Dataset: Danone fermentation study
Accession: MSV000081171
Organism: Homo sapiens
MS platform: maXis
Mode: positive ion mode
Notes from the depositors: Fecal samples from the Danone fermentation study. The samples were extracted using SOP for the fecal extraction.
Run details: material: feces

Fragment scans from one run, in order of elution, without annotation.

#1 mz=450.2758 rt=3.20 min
133.0850,100|89.0583,93|177.1113,62|199.1260,32|155.0988,26|102.0671,23|124.0803,22|221.1377,20|146.0930,16|87.0448,12|243.1493,10|168.1059,9|90.0612,8|178.1154,6|265.1731,6|251.0877,5|111.0624,5|309.1837,5|221.1146,5|447.7238,5|144.0776,4|435.2564,4|175.0978,4|245.1387,4|131.0704,4|188.1027,4|409.1480,4|440.2751,4|348.1053,4|448.2454,4|233.0719,3|131.1499,3|223.1511,3|128.0815,3|190.1250,3|229.0724,3

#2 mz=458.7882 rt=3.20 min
133.0850,100|89.0586,75|251.1630,71|177.1114,61|233.0782,41|221.1364,24|249.1481,20|87.0446,18|243.1548,17|155.0975,16|450.2845,14|199.1266,13|166.0929,13|265.1631,11|144.0742,11|90.0614,9|252.1652,9|117.0905,8|175.0973,8|221.1154,8|285.0592,7|251.1150,7|415.2575,7|210.1176,7|457.2558,7|188.0978,6|111.0713,6|250.1426,6|232.0713,6|457.1443,5|249.0748,5|234.0793,5|268.0565,5|303.0193,4|225.0004,4|247.0620,4

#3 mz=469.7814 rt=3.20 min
89.0588,100|461.2623,56|133.0846,54|177.1111,54|461.7672,38|450.2745,37|188.1033,36|467.2572,26|144.0773,26|232.1330,24|166.0892,22|233.0732,22|458.7851,21|254.1442,20|87.0424,18|221.1388,18|462.2770,16|450.7728,15|309.1914,14|178.1187,14|459.2979,12|207.0519,12|199.1236,11|243.1186,10|215.0194,9|210.1170,9|131.0657,9|196.0847,8|447.2305,8|261.1106,8|263.1251,8|304.9233,8|451.2787,8

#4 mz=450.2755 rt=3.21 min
133.0853,100|89.0584,87|177.1108,73|155.0969,48|199.1228,29|102.0658,21|80.0522,16|146.0899,16|233.0777,13|168.1051,12|111.0718,12|221.1390,12|124.0810,11|175.0979,11|134.0846,11|175.0737,10|283.1750,10|87.0414,9|164.1033,8|90.0632,8|188.1012,8|209.0816,8|265.1611,8|239.1478,7|310.1273,7|239.1145,6|163.0795,6|349.2198,6|197.0105,6|165.1700,6|210.1221,6|250.0766,5|195.1162,5|357.1217,5|142.0885,5|225.0753,5

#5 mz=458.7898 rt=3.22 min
251.1597,100|89.0581,70|233.0779,69|133.0853,59|177.1105,37|247.0559,18|155.1019,17|221.1364,17|102.0652,15|188.1041,13|166.0916,13|456.2421,12|450.2733,10|252.1629,10|243.1548,8|144.0784,8|247.1321,8|199.1228,8|210.1179,7|457.1450,7|208.1490,6|205.0865,5|163.0255,5|450.7745,5|105.0301,5|353.2238,5|149.0619,5|164.1021,5|234.0821,4|254.1427,4|134.0804,4|329.0842,4|179.0696,4|175.0961,4|251.1267,4|457.2362,4

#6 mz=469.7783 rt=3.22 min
89.0586,100|133.0842,99|461.2716,90|177.1114,89|166.0888,75|232.1278,65|261.1094,54|210.1167,47|461.7731,42|458.7877,37|450.7747,36|467.2511,34|243.1480,32|450.2704,30|155.0969,28|251.0772,27|459.2952,25|309.0627,25|397.0865,23|221.1357,22|233.0767,21|265.1617,21|462.2717,21|144.0735,20|131.0839,20|298.1456,19|87.0420,19|229.0560,17|386.3271,17|146.0915,17|102.0669,16|245.0653,16|297.1743,15|364.1458,15|468.2491,15|223.0239,15

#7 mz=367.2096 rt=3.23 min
365.1351,100|367.2059,53|251.1255,34|365.1955,19|195.1052,6|249.1510,6|349.2090,5|292.1550,5|309.1696,5|214.8213,5|145.8528,5|98.0618,4|136.9295,4|181.0862,4|251.0806,4|293.1277,4|365.0452,4|294.1463,4|196.0599,4|132.0865,3|246.1022,3|163.1126,3|225.0764,3|348.0034,3|252.1367,3|137.0276,3|244.0935,3|253.1283,3|153.0029,3|268.0961,3|332.2367,3|125.0362,3|146.0915,3|155.0712,3|232.1124,3|116.0693,3

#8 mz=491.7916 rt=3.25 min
89.0583,100|133.0849,76|483.2781,51|177.1125,39|232.1304,28|166.0891,24|210.1178,24|188.1026,24|480.8061,23|254.1434,21|199.1234,19|483.7813,17|281.1375,17|472.2855,15|221.1403,14|144.0756,12|87.0418,10|233.0703,10|484.2859,8|305.1561,8|149.0580,7|276.1573,7|279.1132,7|481.3104,7|489.3191,7|245.1459,7|265.1682,7|102.0678,7|90.0653,6

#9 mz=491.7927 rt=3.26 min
133.0846,100|89.0590,73|483.7862,66|177.1127,62|188.1018,50|232.1257,44|199.1245,43|144.0784,41|483.2786,41|210.1198,41|472.2860,34|166.0903,30|276.1578,27|480.8042,24|484.2875,23|281.1476,22|181.0531,21|221.1363,19|489.2584,17|321.1246,14|90.0634,13|219.1188,13|483.5780,13|439.7564,13|125.0976,12|249.1458,12|215.0224,12|284.8656,12|233.0737,12|251.0859,12|207.0578,11|243.1515,11|481.3274,11|267.1524,11|186.1254,11|483.5136,11

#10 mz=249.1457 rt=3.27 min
249.1454,100|209.0896,8|168.0790,7|228.0684,6|225.0435,6|195.1516,5|239.0987,5|190.0734,5|188.1402,4|231.1173,4|135.0795,4|183.0308,4|100.0824,4|129.0659,4|153.0927,4|109.0648,3|229.0293,3|216.1624,3|230.1072,3|176.0850,3|237.7399,3|149.0552,3|221.0824,3|110.1019,3|120.0823,3|191.0559,3|229.0723,3|236.0704,3|90.9771,3|105.0350,3|163.0255,3|184.1403,3|185.0496,3|236.0479,3|241.0625,3|208.0177,2

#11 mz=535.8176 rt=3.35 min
89.0591,100|133.0838,96|535.8119,66|144.0768,64|177.1065,59|525.3306,47|188.1025,43|337.1017,38|276.1595,34|527.2996,33|134.0790,30|265.1674,30|131.0719,26|479.2410,20|186.1640,20|240.1107,20|242.0954,20|254.1409,20|179.1049,19|198.0140,19|210.1223,19|298.1686,19|307.1429,18|370.0984,18|182.0914,18|382.1382,18|80.0514,17|305.0994,17|325.1271,17|199.1230,17|291.0910,17|384.1511,17|472.2997,17|294.6837,16|308.1794,16

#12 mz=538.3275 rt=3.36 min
177.1120,100|133.0853,75|89.0584,68|199.1244,58|221.1366,39|102.0671,33|265.1625,22|155.1001,20|134.0883,20|124.0794,19|80.0535,15|233.0765,15|175.0987,14|87.0440,13|131.0691,10|144.0778,9|164.1027,9|527.3166,9|337.0981,8|178.0914,8|535.2939,8|146.0928,8|166.0913,8|208.1315,8|90.0601,7|181.0506,6|221.0828,6|168.1043,6|309.1871,6|243.1511,6|330.1039,6|391.7416,6|107.0884,6|277.0901,6|91.0631,5|325.1244,5

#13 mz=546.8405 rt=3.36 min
337.1045,100|133.0845,56|89.0587,55|177.1102,28|338.1097,20|221.1354,12|233.0781,12|232.1276,11|188.1022,11|545.2869,10|144.0748,8|87.0416,8|199.1245,7|155.1015,7|80.0535,7|131.0694,5|166.0888,5|210.1142,5|538.8261,5|353.2160,4|243.1543,4|107.0655,4|339.1101,4|90.0596,4|265.1621,4|254.1422,4|209.0640,3|513.2400,3|525.3436,3|335.1856,3|230.1534,3|252.1677,3|102.0634,3

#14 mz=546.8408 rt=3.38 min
337.1047,100|89.0580,27|133.0858,26|338.1093,23|233.0800,16|177.1106,11|221.1359,7|545.2712,6|199.1257,6|243.1522,6|232.1327,5|146.0921,5|546.8437,4|155.0984,4|210.1179,4|80.0540,4|188.1035,4|144.0721,4|131.0716,3|102.0663,3|265.1660,3|117.0900,3|254.1400,3|538.3201,3|124.0793,3|135.0991,2|137.0301,2|234.0814,2|278.0990,2|222.1340,2|335.1830,2|239.8538,2|265.1421,2|287.1868,2|417.1639,2|544.2974,2

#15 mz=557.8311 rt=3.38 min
89.0589,100|557.8291,93|177.1110,72|549.3190,43|133.0829,42|549.8157,35|547.3468,29|232.1303,28|254.1395,26|555.3541,24|276.1546,23|550.3222,20|298.1693,18|144.0743,18|188.1031,18|259.0817,17|555.1821,16|221.1407,14|124.0830,12|208.1406,12|556.2809,12|265.1683,11|233.0715,11|531.3259,10|80.0533,10|255.0899,10|177.0879,9|198.0220,9|90.0637,9|183.1108,9|210.1140,9|134.0843,9|279.1149,9|389.1042,8|538.3223,8

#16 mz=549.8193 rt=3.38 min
337.1027,100|338.1100,28|133.0850,28|89.0574,22|233.0769,14|210.1146,13|177.1127,13|166.0896,11|221.1413,11|144.0759,9|134.0874,9|188.1010,9|232.1348,7|199.1314,7|357.1316,6|233.1148,5|254.1403,5|451.1597,5|547.2819,4|175.0977,3|253.1159,3|244.1602,3|283.1759,3|90.0620,3|243.1463,3|282.0187,3|525.3246,3|179.0016,3|283.0988,3|164.1090,3|114.1059,3|277.1002,3|93.0688,2|196.0802,2|340.1862,2|194.9725,2

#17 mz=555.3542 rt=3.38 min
133.0881,100|89.0578,98|549.3198,89|177.1118,87|357.1353,70|210.1182,65|188.0995,59|546.8508,58|553.3314,54|549.8192,50|553.2736,46|538.8268,39|538.3238,36|265.1697,35|131.0694,34|325.1123,33|232.1323,33|347.1858,31|134.0854,30|276.1577,30|277.0937,30|547.3420,30|124.0816,27|199.0670,27|221.1325,26|259.0849,26|254.1426,26|227.1058,25|337.1093,25|538.7552,25|296.1100,25|355.0993,25|425.7180,25|143.0545,24|194.9615,24|225.0796,23

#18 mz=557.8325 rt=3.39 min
133.0875,100|89.0577,80|557.8314,70|549.3211,62|549.8225,57|177.1116,55|546.8345,45|210.1192,31|175.0966,31|221.1339,30|80.0537,29|188.0994,28|265.1695,27|144.0766,27|555.3408,23|254.1426,20|131.0695,19|243.1507,19|134.0886,18|547.3483,18|550.3338,14|111.0727,13|527.8106,13|133.0691,13|103.0378,13|163.0691,13|178.1140,12|199.1190,12|538.3240,12|219.1266,12|433.1437,12|298.1657,11|218.1203,11|538.8362,10|362.9909,10|365.0310,10

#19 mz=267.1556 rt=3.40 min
267.1563,100|129.0554,6|158.0561,6|158.0860,6|185.0473,6|249.0721,5|249.1826,5|223.0506,5|151.0751,5|219.1109,5|251.1627,5|123.0259,5|131.9698,4|153.0510,4|111.0467,4|221.0981,4|220.0881,4|259.0424,4|203.0655,4|147.1174,4|220.1365,4|265.1440,4|249.1462,3|127.1111,3|168.9463,3|181.0779,3|86.0961,3|201.0764,3|243.0906,3|215.0194,3|99.0412,3|182.1165,3|183.0773,3|185.1212,3|242.9583,3|248.1117,3

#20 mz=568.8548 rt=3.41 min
89.0580,100|133.0841,99|177.1125,58|221.1383,36|188.1065,28|567.2993,26|232.1315,24|210.1159,24|166.0905,20|254.1429,20|178.1168,15|568.8524,12|80.0543,11|87.0421,11|184.0710,10|243.1514,10|144.0732,10|239.1503,9|337.1002,8|102.0655,8|155.0983,8|277.1578,8|252.1696,7|353.2262,7|117.0899,7|560.8486,7|415.2115,7|309.1867,7|89.9014,6|175.0995,6|181.0513,6|295.6920,6|303.1319,6|137.0594,6|276.1570,6

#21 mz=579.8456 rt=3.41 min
89.0586,100|133.0856,78|579.8458,70|571.3341,62|177.1079,41|571.8393,41|568.8637,40|188.1055,40|569.3583,32|267.1543,32|337.1006,27|144.0770,26|210.1159,25|577.3748,23|254.1388,22|577.8674,22|221.1378,22|209.0799,21|569.8569,21|309.1870,18|572.3422,18|338.1070,17|149.0567,17|87.0416,16|153.0910,16|560.8358,15|252.1634,14|166.0855,14|340.1371,13|351.2113,13|353.2249,13|577.3309,13|232.1371,12|276.1587,11|161.1174,11|265.1630,11

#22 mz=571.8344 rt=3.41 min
89.0587,100|133.0851,78|177.1131,50|365.1342,43|221.1407,30|188.1065,28|166.0890,23|232.1316,18|210.1197,17|569.3555,17|199.1269,16|254.1431,14|276.1532,12|90.0638,12|80.0555,11|568.8564,11|243.1593,10|243.0910,10|131.0688,9|309.1919,9|178.1128,9|298.1645,9|243.1300,8|525.1778,8|570.3109,8|261.1068,7|104.1055,7|102.0675,7|247.0819,7|323.0994,7|560.3609,7|351.1531,7|371.0851,7|437.2115,7|117.0879,6|337.0992,6

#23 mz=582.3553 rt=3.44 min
133.0855,100|89.0585,61|177.1108,59|221.1394,52|155.0970,30|265.1649,23|199.1203,23|243.1538,18|102.0670,16|87.0431,15|267.1564,12|337.1063,9|309.1989,9|146.0945,8|579.3091,8|124.0799,7|579.8414,7|184.0716,7|571.3494,6|327.2009,5|365.1419,5|178.1115,5|157.0859,4|175.0956,4|222.1470,4|340.2010,4|131.0715,4|263.1489,4|580.3289,4|283.1854,4|421.1491,3|579.2275,3|190.1222,3|338.1128,3|390.6757,3|573.3480,3

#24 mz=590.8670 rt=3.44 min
89.0588,100|133.0854,97|177.1120,42|221.1360,32|232.1279,27|589.3158,23|243.1533,17|131.0676,16|188.1076,14|590.8673,13|265.1647,12|178.1136,12|254.1414,10|144.0772,9|87.0411,9|166.0906,9|124.0808,8|199.1216,8|365.1440,8|111.0732,7|582.3605,7|317.7008,7|248.1398,7|533.6902,6|117.0891,6|453.2350,6|287.1678,6|210.1124,6|200.1364,6|276.1535,6|275.0891,6|337.1045,6|559.2768,5|584.3710,5|399.1228,5|305.1455,5

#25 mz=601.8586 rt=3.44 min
601.8588,100|593.3475,74|133.0847,51|89.0587,50|289.1042,48|221.1393,31|593.8447,31|177.1114,29|144.0767,19|337.0981,19|599.3832,18|265.1631,17|276.1588,17|590.8646,17|591.3776,16|599.8888,15|155.0945,10|231.0609,10|233.0702,10|178.1174,10|600.2996,10|582.3568,10|583.3595,9|166.0884,9|232.1315,9|290.1086,9|267.0471,8|134.0884,8|210.1142,8|337.2003,8|523.2439,8|422.1553,8|489.1588,8|298.1883,7

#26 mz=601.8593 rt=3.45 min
601.8577,100|133.0852,68|89.0585,54|289.1058,41|177.1116,40|593.3513,38|593.8497,31|337.1089,18|590.8644,17|591.8880,17|188.1038,13|295.6919,12|599.3743,12|210.1069,12|265.1688,12|197.1107,12|87.0414,11|284.1624,11|594.3445,11|221.1296,10|167.0403,10|298.1668,9|591.3718,9|213.0142,9|197.0104,9|343.1650,9|258.0754,8|390.1630,8|571.3399,8|373.1230,8|599.8892,8|247.0929,8|249.1251,8|309.1849,7|527.3220,7|168.9992,7

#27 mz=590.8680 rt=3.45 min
133.0843,100|89.0593,92|177.1102,61|365.1373,42|166.0900,42|254.1456,24|590.8674,23|283.1742,21|337.1109,18|589.3160,18|124.0780,16|197.0182,16|276.1489,16|221.1366,15|588.3212,15|489.2228,14|588.8363,13|210.1131,13|144.0795,12|178.1170,12|188.0979,12|266.1672,12|167.0714,11|240.1531,11|441.2682,11|205.1277,11|445.1576,10|349.2002,10|353.2361,10|265.1665,10|359.2440,10|232.1412,9|307.1614,9|549.3661,9|87.0419,9|363.1087,9

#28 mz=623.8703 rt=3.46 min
623.8740,100|133.0854,59|615.3596,52|622.0210,43|89.0584,41|615.8580,34|621.3939,31|621.8920,25|612.8853,22|199.1280,20|613.3790,20|144.0773,19|177.1116,18|134.0923,18|221.1421,16|188.1024,15|616.3589,14|320.1806,13|210.1184,12|166.0881,12|254.1387,11|614.3800,11|131.0721,11|337.1108,11|593.8375,10|622.3335,10|375.7345,10|486.6951,10|397.2404,10|237.1363,10|393.2017,9|463.1318,9|601.3216,9|338.1083,9|200.1546,9|339.7131,9

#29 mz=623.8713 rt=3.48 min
623.8736,100|622.0375,46|133.0846,39|177.1133,39|89.0588,32|615.8581,27|612.8871,15|337.1078,14|615.3635,14|613.3665,12|210.1185,11|365.1322,11|287.1404,9|276.1560,9|166.0881,8|616.8723,8|621.8412,8|283.1678,8|298.1706,8|540.0038,8|144.0745,7|232.1259,7|297.8982,7|311.1265,7|621.3716,7|391.1988,7|243.1553,7|250.9213,7|254.1346,7|397.2453,7|154.9971,6|155.0414,6|604.3770,6|527.5918,6

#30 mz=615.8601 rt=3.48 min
89.0585,100|133.0841,57|80.0546,15|337.1044,15|232.1298,14|615.8655,14|287.1802,12|177.1115,12|144.0773,12|613.3130,11|134.0882,11|295.6913,10|613.3438,9|166.0940,9|612.8813,8|298.1614,8|399.0890,8|101.0585,7|102.0681,7|568.2913,7|90.0614,7|290.9458,7|209.0897,7|365.1053,7|178.1094,6|289.1783,6|389.2292,6|511.3416,6|604.3622,6|208.1279,6|155.0976,6|303.1223,6|299.0958,6|438.2483,5|254.1463,5|238.9350,5

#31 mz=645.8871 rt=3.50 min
645.8852,100|133.0852,75|337.1015,58|637.3701,57|89.0581,56|177.1140,49|221.1409,40|149.0600,36|643.9104,29|637.8706,28|643.4046,28|634.8813,24|144.0780,24|166.0873,23|254.1469,17|635.4073,16|638.3657,15|335.1870,15|188.1059,14|313.1656,14|151.0362,14|219.1237,14|81.0337,13|87.0451,13|635.9003,12|276.1602,12|184.0691,11|338.1104,11|210.1220,11|178.1162,11|211.0913,10|439.7444,10|161.1210,10|255.8208,10|289.7249,9|430.1213,9

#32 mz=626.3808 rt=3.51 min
133.0853,100|89.0583,67|177.1110,57|221.1373,46|151.0407,25|243.1500,25|265.1617,19|155.1003,19|199.1232,16|131.0694,15|117.0892,15|309.1901,14|624.3807,12|87.0419,9|624.2277,9|441.2570,9|80.0519,9|615.3588,9|371.2247,8|102.0681,7|313.0916,7|515.7086,7|134.0865,7|175.0925,6|434.0743,6|90.0628,6|624.8594,6|281.1545,6|146.0903,6|337.1006,6|623.0418,6|591.3540,6|623.8483,6|287.1465,5|349.1586,5|159.1010,5

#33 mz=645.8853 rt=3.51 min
645.8802,100|133.0841,68|337.1044,49|637.3651,47|89.0576,30|634.8962,29|643.4155,25|637.8842,23|144.0783,21|149.0623,18|155.0989,17|177.1129,17|635.3798,14|315.1231,12|167.0679,12|276.1561,11|320.1834,11|232.1320,11|638.8552,11|166.0876,10|195.0691,10|336.1826,10|408.6575,10|234.1223,10|552.2886,10|342.2053,10|121.0851,9|273.0703,9|331.1537,9|336.1508,8|165.0956,8|223.1415,8|221.1331,8|365.1335,8|514.4596,8|643.8853,8

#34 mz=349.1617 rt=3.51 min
349.1653,100|347.1738,17|208.1139,13|310.0665,11|335.0371,11|197.0091,11|163.0744,10|187.0774,10|149.1979,9|234.1449,9|325.1625,9|155.0011,9|184.0759,9|312.2029,9|306.1140,9|332.2358,9|119.0843,8|138.0251,8|139.0754,8|268.0651,8|347.1084,8|243.1721,8|293.2143,8|121.1001,8|185.0831,8|298.1638,8|303.1707,8|149.0576,7|153.0895,7|163.1144,7|247.0635,7|100.0425,7|112.1106,7|121.0244,7|124.0807,7|140.0286,7

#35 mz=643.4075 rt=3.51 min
89.0599,100|133.0824,79|643.4172,71|634.8896,59|637.3581,49|166.0909,40|548.1277,38|417.1577,37|177.1065,34|181.0469,33|287.0962,29|316.1134,27|124.0710,26|235.0895,26|319.1826,26|321.0764,26|415.2629,26|636.4041,26|87.0412,25|365.1320,25|454.1567,24|469.2618,23|221.1339,22|626.3832,22|155.0990,21|442.2469,21|446.1120,21|478.6953,21|490.2763,21|219.1337,21|125.0575,20|250.0845,20|285.1108,20|402.1416,20|447.1607,20|579.1793,20

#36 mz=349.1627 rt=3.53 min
349.1644,100|347.1811,15|285.0704,14|149.0578,13|153.0855,13|315.1950,12|105.0319,11|243.0635,11|333.2046,11|175.1135,10|123.0706,10|293.1943,10|299.1016,10|99.0792,9|91.0550,8|195.1060,8|302.0153,8|341.1378,8|207.0995,8|311.0968,8|253.1586,7|161.0935,7|319.1930,7|145.0507,7|313.1722,7|256.1154,7|255.0286,6|306.2068,6|135.1133,6|125.0613,6|147.0818,6|294.2174,6|303.1154,6|143.1066,6|163.1431,6|167.0606,6

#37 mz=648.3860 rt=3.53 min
337.1037,100|133.0862,18|338.1056,15|177.1127,11|89.0586,9|243.1516,7|124.0794,7|221.1377,6|265.1662,6|199.1252,6|337.1910,5|335.1808,5|80.0528,4|637.3813,4|149.0606,3|87.0434,3|339.1246,3|151.0360,3|646.3703,3|175.1103,3|332.1546,2|442.2799,2|90.0619,2|337.0280,2|353.2208,2|645.8868,2|113.0634,2|335.1493,2|334.1737,2|333.1669,2|487.3431,2|208.0781,2|415.2160,2|117.0669,2|178.1225,2|81.0342,2

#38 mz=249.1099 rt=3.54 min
249.1118,100|233.1510,8|195.0439,8|215.0232,8|175.0315,8|239.7713,7|231.1505,6|139.1124,6|177.1320,5|208.9499,5|192.9353,5|197.0028,5|161.0590,5|219.9282,5|233.1179,5|193.0280,5|202.1230,4|161.0920,4|174.9851,4|231.0868,4|245.1227,4|105.0317,4|161.1322,3|204.0968,3

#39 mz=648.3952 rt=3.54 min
337.1049,100|133.0854,17|338.1076,14|221.1398,9|89.0588,8|177.1118,7|243.1498,5|102.0681,4|155.0983,4|149.0585,3|87.0461,3|199.1261,3|335.1880,2|219.1282,2|161.1169,2|646.8912,2|209.0797,2|265.1635,2|334.1121,2|452.1863,2|441.2580,2|476.6568,2|425.1369,2|178.1131,2|337.1564,2|526.5418,2|308.1049,2|175.0956,2|207.0679,2|167.8007,1|333.1445,1|351.2175,1|339.1170,1|210.1608,1|546.8518,1|639.3474,1

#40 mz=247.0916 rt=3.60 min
247.0951,100|127.1125,16|166.0463,11|142.0233,9|185.0132,9|219.1806,8|143.0314,8|200.1070,8|124.0841,8|153.0945,7|194.0979,7|211.0829,7|131.0511,7|195.0135,7|207.1264,7|214.0547,6|95.0831,5|134.9746,5|185.0818,5|204.1040,5|219.0922,5|149.1264,5|179.0001,5
